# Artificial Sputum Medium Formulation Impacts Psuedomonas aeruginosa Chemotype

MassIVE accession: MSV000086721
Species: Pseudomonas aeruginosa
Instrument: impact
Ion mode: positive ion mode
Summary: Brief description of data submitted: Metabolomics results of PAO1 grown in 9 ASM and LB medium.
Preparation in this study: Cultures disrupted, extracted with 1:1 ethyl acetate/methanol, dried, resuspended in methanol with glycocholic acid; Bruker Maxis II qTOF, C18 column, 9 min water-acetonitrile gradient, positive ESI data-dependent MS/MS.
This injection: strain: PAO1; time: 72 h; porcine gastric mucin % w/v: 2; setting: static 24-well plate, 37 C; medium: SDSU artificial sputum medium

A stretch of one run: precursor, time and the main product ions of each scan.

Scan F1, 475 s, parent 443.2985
113.0786 5
118.0863 5
119.0857 5
125.0585 4
126.9687 5
131.0079 5
133.1027 4
167.0096 6
182.1239 5
184.0763 5
198.0787 5
233.0652 4
245.0218 6
261.1267 4
307.1828 4
311.2922 8
441.3179 5
443.2993 100

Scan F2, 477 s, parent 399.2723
86.0267 2
95.0842 2
109.0995 3
139.1082 2
140.0644 2
145.0680 2
151.1470 2
161.0592 2
201.0927 2
210.0820 6
221.1482 2
224.0983 2
237.0709 2
283.2617 3
339.1187 3
357.1473 2
379.1756 2
399.2708 100

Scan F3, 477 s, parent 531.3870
116.0679 3
133.0846 3
136.1219 3
137.1322 3
141.0928 3
147.1175 3
163.0353 3
165.0922 3
171.0249 2
174.1106 2
179.0709 2
191.1085 3
210.0736 2
213.1148 3
214.1160 3
232.0619 4
233.0804 4
251.0441 2
254.0514 3
265.1662 2
274.0772 3
287.0768 4
311.1271 3
314.0220 3
314.0974 4
319.1934 3
336.0848 3
353.9983 2
357.9368 3
360.2097 3
363.1733 12
385.1490 3
531.3884 100

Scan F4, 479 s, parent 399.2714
75.9442 2
123.0790 2
137.1304 2
140.0665 3
143.0147 2
161.1294 4
169.0973 2
172.0829 2
176.0646 2
185.0803 3
210.0918 3
211.0494 2
211.0948 2
239.1774 2
269.1449 2
283.2617 3
286.1012 2
296.2979 3
343.2224 2
346.0867 2
399.2714 100

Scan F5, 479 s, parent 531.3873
81.0712 3
98.0950 3
125.0673 2
135.0798 3
135.1166 5
136.0817 3
139.0861 3
147.0775 3
147.1233 4
150.1017 3
152.0603 2
180.0667 3
181.1557 4
191.0193 3
205.0814 3
205.1062 3
217.0168 3
227.1275 3
229.1014 2
240.1571 4
247.2047 3
319.2020 3
335.0982 3
350.3051 2
359.2035 3
362.2473 3
363.1730 8
383.1623 3
386.2714 3
399.1717 3
411.1788 2
419.2410 6
459.2838 4
472.0981 3
515.4566 2
531.3870 100

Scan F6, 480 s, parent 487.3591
91.0538 2
107.0605 2
123.0422 2
123.0808 2
130.0869 2
136.0596 2
139.0898 3
141.0501 3
189.1270 2
241.1440 2
247.2055 2
250.8024 2
252.0857 3
269.0929 2
270.1037 2
282.1712 2
288.1942 7
318.1705 2
321.1231 2
323.1968 2
325.1447 2
328.2319 3
343.1113 2
365.1754 2
383.1685 2
435.2343 2
441.2121 2
484.0288 3
487.3605 100

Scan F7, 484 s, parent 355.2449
71.0682 4
85.0290 5
97.0657 5
123.1172 4
124.0832 5
147.0639 5
153.0909 7
161.0612 4
177.1629 4
179.1045 4
194.1653 4
203.0751 4
210.1150 4
217.1258 4
230.0528 4
231.0663 4
233.1915 4
296.3395 5
307.0777 4
317.2496 4
355.2445 100

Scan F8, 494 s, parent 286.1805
97.0654 11
99.0829 10
113.0616 9
117.0704 12
120.0444 11
130.0611 17
131.0691 9
131.9445 17
147.0685 19
161.0492 10
173.1687 8
174.0549 19
175.0629 98
176.0675 16
186.0554 47
186.0904 9
188.0685 36
189.0765 9
197.0826 8
202.0848 26
210.0850 9
211.0601 10
242.2864 8
286.1821 100

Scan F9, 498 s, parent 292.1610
122.9932 5
136.0652 6
137.0991 5
145.0530 6
148.0805 12
159.0676 100
160.0782 10
160.9455 6
163.0786 9
172.0746 5
172.0991 7
173.0828 24
185.0845 5
188.0629 5
189.0919 5
189.1133 12
192.0933 5
197.0851 5
199.1016 6
203.0863 5
205.0858 6
213.1353 6
216.1039 5
221.1320 9
223.0931 5
224.1033 5
227.1301 6
232.0653 7
234.1034 6
242.1543 5
250.0774 5
256.1524 8
264.1330 9
269.1396 4
285.2076 6
292.1619 27

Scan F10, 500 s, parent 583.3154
123.1242 1
130.0832 1
133.0863 1
189.1167 1
190.1246 1
193.1159 1
202.1219 1
207.0748 1
210.0802 1
211.0908 1
213.1146 1
217.1139 1
232.0615 2
260.1680 1
264.2724 1
270.1891 1
287.1086 1
309.2222 1
316.2185 1
322.1833 2
345.1592 8
346.1610 2
347.1680 1
363.2936 1
411.2339 1
469.7512 1
501.3675 1
512.3020 1
524.4276 1
525.8963 2
526.8936 1
527.8962 1
555.3008 1
556.8714 1
581.3624 2
583.3165 100

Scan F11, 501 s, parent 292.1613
118.0468 5
159.0672 100
160.0747 10
173.0856 20
179.0770 4
186.0913 7
189.1132 6
220.1376 6
221.1097 5
221.1293 11
228.1407 5
241.1265 10
248.1217 4
256.1519 5
292.1637 8

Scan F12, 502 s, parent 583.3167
81.0696 2
115.0845 3
123.0402 2
130.0870 2
133.0855 4
140.0683 2
190.0827 2
193.0834 7
225.1814 2
241.2487 2
242.1151 2
254.0425 7
269.1107 3
272.1980 4
283.2597 2
286.1837 2
286.9005 3
290.1790 2
293.1754 4
305.1773 2
322.1826 5
345.1587 9
346.1651 8
416.6553 3
469.2391 2
470.2658 2
484.3852 2
523.9093 3
526.8020 3
526.8964 2
527.8827 2
555.3533 2
567.4453 4
581.3071 4
581.3631 6
583.3170 100

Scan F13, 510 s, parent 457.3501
104.9918 2
134.0160 1
135.0403 2
135.1172 1
136.0760 1
142.9368 1
146.0615 1
159.0675 2
168.0815 3
169.0459 1
173.0796 2
182.0916 1
185.0844 1
188.0697 3
196.0939 2
215.0935 1
251.0818 2
257.1498 1
275.2038 1
294.9968 1
326.3064 2
339.2263 1
352.1461 1
370.1948 1
376.3052 1
378.3049 2
382.3419 1
398.2660 1
411.3287 1
438.3369 3
457.3496 100

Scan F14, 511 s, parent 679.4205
138.0612 1
143.0932 1
147.0842 1
169.1911 1
184.0722 2
197.0761 1
199.1705 1
219.1042 1
284.2667 1
288.1979 1
291.2286 1
325.1325 1
325.2091 2
327.3675 1
358.9913 1
360.1740 1
379.2575 2
380.2857 1
401.2313 1
414.8003 1
448.8908 1
471.2281 1
515.8493 1
519.2601 2
530.3269 1
580.3823 1
607.3746 1
663.5892 2
677.6296 1
679.4175 100

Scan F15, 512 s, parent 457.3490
86.0965 4
117.0585 3
123.0456 3
130.0512 3
130.0652 7
139.0730 4
168.0833 4
173.0960 4
179.1043 3
193.1202 3
195.1382 3
211.0899 4
237.2187 3
241.0677 3
255.2651 3
278.2286 3
288.1952 3
325.1185 3
325.2061 9
326.2122 3
341.1631 3
378.3160 7
382.3527 3
383.3438 3
393.3321 4
398.2413 3
417.3048 3
438.3344 7
455.2230 3
457.3508 100

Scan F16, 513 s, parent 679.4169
109.0996 2
115.0833 3
119.0807 2
133.0975 2
138.0314 2
140.0681 2
184.0714 9
185.0758 2
191.0473 2
209.0730 2
219.0971 2
242.8482 2
250.0750 1
255.1241 2
258.9886 2
259.1200 1
271.1188 1
271.1859 2
310.3065 2
321.1677 2
323.1658 2
325.2098 5
339.1740 2
347.1002 2
351.1628 2
360.0692 2
361.2080 2
370.2310 2
396.3298 2
445.8034 2
451.3215 2
551.3272 2
563.8773 2
607.3942 2
620.3594 2
679.4178 100

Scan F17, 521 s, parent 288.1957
97.0640 10
110.0736 5
112.9879 4
151.1103 6
155.9422 10
175.0112 6
175.0617 44
176.0661 14
187.0548 10
189.0793 5
191.1434 7
210.0778 11
211.0746 5
232.0634 6
244.1384 5
254.0490 5
286.1812 7
288.1965 100

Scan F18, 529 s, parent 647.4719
118.0845 6
121.1059 6
129.0312 6
133.0864 7
139.0378 5
164.0259 6
177.0079 5
184.0716 11
185.0801 6
186.9957 6
193.0880 8
203.0888 7
209.1368 7
226.0751 7
229.1201 5
237.1096 5
260.1639 15
264.2695 16
277.1819 6
283.2752 6
291.2206 6
294.2757 5
297.1205 11
325.1552 6
339.1600 8
353.1539 7
371.3253 6
377.3258 10
383.1217 8
467.4298 6
475.4185 6
525.8932 9
526.8913 10
613.8596 6
626.4087 6
647.4700 100

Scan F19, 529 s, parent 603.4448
97.1056 2
143.1103 2
155.1074 2
169.1357 2
179.1378 2
183.0977 2
185.0739 2
189.1264 2
223.0928 2
234.1131 2
254.0410 4
318.2090 2
325.2204 2
345.1668 2
361.2089 3
383.2149 3
397.2015 2
407.2021 3
419.2313 3
421.2145 2
441.3170 2
459.3431 2
488.3044 2
519.2652 6
521.2730 3
525.8989 10
526.8983 3
530.8420 2
544.3912 3
544.8932 3
549.3321 2
550.1002 2
561.9230 2
571.0816 2
601.4326 2
603.4435 100

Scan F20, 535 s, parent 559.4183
85.1017 8
87.9751 6
113.0581 7
123.0404 12
141.0180 6
156.9482 6
180.0896 5
184.0703 12
197.1539 5
202.1115 6
239.0602 7
254.0404 10
255.0562 6
260.1602 6
267.1211 5
282.2769 7
293.1313 7
301.2132 5
303.2198 5
318.2402 8
333.1470 6
361.1335 6
361.9506 7
517.2519 5
519.2643 30
520.2614 9
521.2734 6
523.9011 8
557.4005 9
559.4166 100

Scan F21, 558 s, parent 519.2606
91.0536 2
99.0454 2
107.0944 2
153.1259 3
159.0667 5
164.0259 3
191.0300 2
193.1597 2
210.0758 4
211.0812 2
221.0824 2
225.0751 3
232.0608 3
242.1566 3
252.9186 2
254.0440 2
255.1118 2
260.1653 4
264.0651 3
277.1976 3
305.1358 3
349.1916 3
352.1426 3
355.2101 2
363.2484 2
381.2944 5
403.2842 2
448.2301 3
460.2389 2
463.3100 10
479.2764 3
484.8983 2
506.3004 2
517.2489 4
517.3776 2
519.2603 100

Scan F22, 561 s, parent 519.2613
85.1031 3
107.0459 2
125.0585 2
142.9431 4
149.1275 2
150.9980 2
153.1200 2
183.1003 2
184.8865 4
192.1108 2
195.0946 2
200.0933 2
211.0837 2
232.0596 6
236.0947 3
260.1617 4
264.1903 2
304.9630 2
305.1689 3
307.1111 3
307.1744 3
325.1354 2
349.2357 2
351.1464 4
381.3013 7
391.2408 2
403.2914 4
405.0373 2
433.2089 2
444.2990 2
459.3438 3
479.2643 10
500.2967 2
517.3625 2
517.4439 3
519.2612 100

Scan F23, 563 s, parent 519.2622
99.0783 2
108.0498 2
118.1236 2
125.0935 2
162.0638 2
183.1025 2
193.0435 2
193.0833 2
211.0949 2
243.1328 3
278.1998 2
291.2209 2
308.1172 2
323.1625 2
351.1478 3
351.2158 2
353.0831 2
382.3073 2
383.1621 2
399.2377 2
415.2045 2
420.2381 2
462.2029 2
479.2704 2
517.3495 2
517.3879 2
517.4429 3
519.2600 100

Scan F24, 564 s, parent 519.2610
101.0703 2
110.9839 2
122.1043 2
124.0851 2
127.1108 2
157.0843 2
163.1501 2
176.0853 2
180.0876 2
185.0397 2
211.0855 3
220.9749 2
232.0604 2
233.0664 3
233.1102 2
239.1284 2
249.1770 2
251.0442 3
264.2668 3
267.1258 2
276.0900 2
307.1194 2
308.0941 2
310.1619 2
363.1795 2
368.7574 2
460.0194 2
515.9996 3
519.2615 100

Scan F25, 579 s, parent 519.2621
128.1424 2
130.1587 1
141.0910 1
162.1061 2
178.9045 1
183.0594 2
183.1022 1
193.1293 2
211.0839 1
237.1027 1
260.1621 4
297.0909 1
307.1075 2
311.1412 1
313.2302 1
317.1184 1
323.1743 1
363.1743 1
365.2618 1
459.3812 1
463.3006 2
517.3844 2
519.2610 100

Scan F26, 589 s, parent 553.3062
190.1231 2
211.0903 2
236.1287 11
237.1295 3
251.0464 3
254.0400 3
264.2662 7
265.2722 3
307.1069 5
348.2661 2
363.1753 9
363.2449 3
364.1782 2
391.2819 14
419.2453 6
420.2370 3
423.1998 3
474.3491 2
550.6272 16
551.2507 3
551.3876 9
551.6313 56
553.3058 100

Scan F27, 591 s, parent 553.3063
85.1032 4
123.0400 7
123.0789 6
135.0791 3
165.0881 3
177.1649 3
187.0774 3
197.0786 3
210.0804 3
217.1048 3
232.0540 5
236.1346 4
251.0893 3
264.2682 7
270.0523 3
282.2770 5
289.2050 4
307.0996 7
335.2624 3
363.1712 12
364.1705 5
364.2528 5
381.2588 8
385.8354 3
391.2825 13
392.2772 5
409.2997 4
413.2645 6
419.2313 10
420.2430 5
497.2721 3
510.2834 5
550.6282 19
551.3936 24
551.6321 61
553.3054 100

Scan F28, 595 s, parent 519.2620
87.0442 2
146.0577 1
181.0650 1
207.0976 2
207.1223 1
221.0824 1
227.1251 1
235.0562 1
237.0672 1
240.1366 16
241.1422 1
251.0528 2
252.0410 1
260.1628 2
291.1107 1
307.1066 2
311.2578 1
335.2589 1
347.1831 2
363.1702 3
364.1793 4
382.7458 1
404.2401 1
419.2402 3
420.2407 5
443.3369 2
446.8444 1
477.3047 1
481.2806 1
482.3671 1
517.2001 1
517.2477 2
517.3341 1
517.3798 2
517.4266 1
519.2613 100

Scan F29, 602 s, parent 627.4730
102.0563 5
233.1893 16
308.2570 100
309.2609 23
377.2795 43
378.2829 10
525.8965 5
627.4739 38

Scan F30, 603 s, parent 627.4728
102.0548 8
233.1890 15
308.2582 100
309.2607 17
377.2794 51
378.2789 7
525.8958 8
527.9024 4
543.9127 5
627.4739 41

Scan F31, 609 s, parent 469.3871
93.0321 2
109.1011 1
133.0845 1
142.9426 2
153.0652 1
165.1265 2
183.0595 2
184.0473 2
187.2237 1
205.1036 2
205.1985 1
207.1742 1
232.0582 1
232.1339 5
261.1719 2
264.0522 1
302.0960 3
319.1309 2
339.1389 2
427.2105 2
428.2217 3
439.2328 2
467.2990 2
467.3447 1
467.3793 2
467.5079 1
467.5359 4
469.3857 100

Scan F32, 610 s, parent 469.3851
89.0606 2
121.0628 2
142.9382 3
151.0755 4
156.1385 2
204.0995 4
225.0751 2
239.1043 2
283.2567 2
286.1838 2
291.0836 2
296.1529 2
303.2306 2
353.1567 2
361.1542 3
373.1389 2
388.2017 2
391.3374 2
393.1934 2
469.3855 100

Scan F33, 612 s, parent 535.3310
251.0467 16
282.2794 9
299.3054 4
307.1074 29
308.1099 6
363.1708 100
364.1749 19
419.2341 27
420.2400 7
475.2976 12
497.2792 32

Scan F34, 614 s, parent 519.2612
97.0626 3
125.0977 5
133.1028 3
145.0967 3
148.1085 2
149.0929 4
183.1174 3
191.1053 7
204.1065 3
208.0614 4
208.1340 4
209.1105 2
215.0892 2
232.1303 9
233.0574 3
250.1427 40
251.0444 10
251.1448 8
255.1169 3
255.2302 3
260.1554 3
278.1422 6
296.1472 7
297.1469 6
307.1096 22
308.1131 18
309.1108 4
363.1718 17
364.1748 41
365.1795 6
419.2308 7
420.2387 12
421.2503 4
517.2747 4
517.3656 4
519.2624 100

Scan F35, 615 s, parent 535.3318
251.0451 15
282.2787 8
307.1082 47
308.1128 6
363.1713 100
364.1754 17
419.2336 34
420.2410 9
457.3540 6
475.2981 7
497.2796 30
498.2830 6

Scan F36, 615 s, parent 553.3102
153.0578 4
251.0461 24
281.2981 4
282.2792 7
307.1084 52
308.1121 8
363.1720 100
364.1784 19
419.2323 43
420.2374 9
475.3001 10
550.6259 8
551.3558 4
551.6339 33

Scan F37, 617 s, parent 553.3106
251.0433 11
252.0550 4
253.0493 6
283.2882 5
295.2693 4
296.2581 6
307.1092 57
308.1136 6
313.2862 5
363.1711 100
364.1762 32
419.2360 40
420.2409 10
471.3671 10
475.2975 11
476.2992 4
550.6349 6
551.4011 4
551.6345 39

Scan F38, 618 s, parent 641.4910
102.0554 38
121.0632 6
163.1136 4
166.0967 6
177.1260 7
233.1887 100
234.1922 14
264.1205 7
334.2364 19
335.2396 7
391.2931 20
392.2953 6
559.4147 4
641.4873 27

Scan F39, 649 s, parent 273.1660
96.0865 6
159.0657 7
160.0741 6
175.0632 28
179.0311 9
185.0783 6
186.0562 7
232.0680 6
273.1670 100

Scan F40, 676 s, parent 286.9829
105.0320 14
132.0457 13
139.0760 13
147.0685 29
148.0707 28
169.0824 14
174.0527 39
175.0614 100
176.0615 15
186.0527 60
188.0701 63
204.0993 11
229.1006 11
240.2298 12
285.1562 13
